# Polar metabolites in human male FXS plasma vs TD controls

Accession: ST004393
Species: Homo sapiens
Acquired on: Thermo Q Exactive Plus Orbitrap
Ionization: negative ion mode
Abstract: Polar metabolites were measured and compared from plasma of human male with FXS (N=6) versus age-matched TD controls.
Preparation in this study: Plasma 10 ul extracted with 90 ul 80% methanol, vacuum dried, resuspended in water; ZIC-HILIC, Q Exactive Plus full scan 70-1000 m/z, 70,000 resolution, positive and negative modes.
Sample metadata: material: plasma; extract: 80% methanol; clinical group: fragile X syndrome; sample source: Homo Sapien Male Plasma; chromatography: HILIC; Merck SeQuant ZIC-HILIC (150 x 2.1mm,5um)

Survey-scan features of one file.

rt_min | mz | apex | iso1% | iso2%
8.03 | 173.957 | 3.1e5 | - | -
8.03 | 221.012 | 2.7e5 | - | -
8.03 | 120.995 | 2.4e5 | - | -
8.03 | 438.985 | 2.0e5 | 20 | -
8.03 | 349.162 | 2.0e5 | 12 | -
8.03 | 182.031 | 1.8e5 | - | -
8.03 | 132.065 | 1.7e5 | - | -
8.03 | 282.034 | 1.7e5 | - | -
8.03 | 92.046 | 1.1e5 | - | -
8.03 | 123.901 | 9.8e4 | - | -
8.03 | 236.105 | 8.6e4 | 15 | -
8.03 | 227.115 | 8.4e4 | - | -
8.03 | 473.239 | 7.5e4 | - | -
8.03 | 250.093 | 6.8e4 | - | -
8.03 | 401.076 | 4.3e5 | 17 | -
8.03 | 293.176 | 3.5e5 | - | -
8.05 | 237.091 | 5.7e5 | - | -
8.05 | 91.029 | 5.4e5 | - | -
8.05 | 162.048 | 5.0e5 | 17 | -
8.05 | 383.065 | 2.7e5 | 14 | -
8.05 | 255.047 | 2.0e5 | 20 | -
8.05 | 94.976 | 1.9e5 | - | -
8.05 | 153.030 | 1.3e5 | - | -
8.05 | 217.036 | 1.1e5 | - | -
8.05 | 165.066 | 9.8e4 | - | -
8.05 | 238.083 | 9.4e4 | - | -
8.05 | 140.034 | 8.5e4 | - | -
8.05 | 221.066 | 7.4e4 | - | -
8.05 | 149.993 | 7.1e4 | - | -
8.06 | 346.056 | 9.9e4 | - | -
8.06 | 371.098 | 7.5e4 | - | -
8.06 | 523.060 | 7.2e4 | - | -
8.08 | 307.115 | 8.2e5 | 13 | 7
8.08 | 97.028 | 5.1e5 | - | -
8.08 | 133.051 | 5.1e5 | - | -
8.08 | 239.023 | 2.3e5 | - | -
8.08 | 124.000 | 1.9e5 | - | -
8.08 | 72.016 | 1.8e5 | - | -
8.08 | 212.094 | 1.6e5 | - | -
8.08 | 174.066 | 1.3e5 | - | -
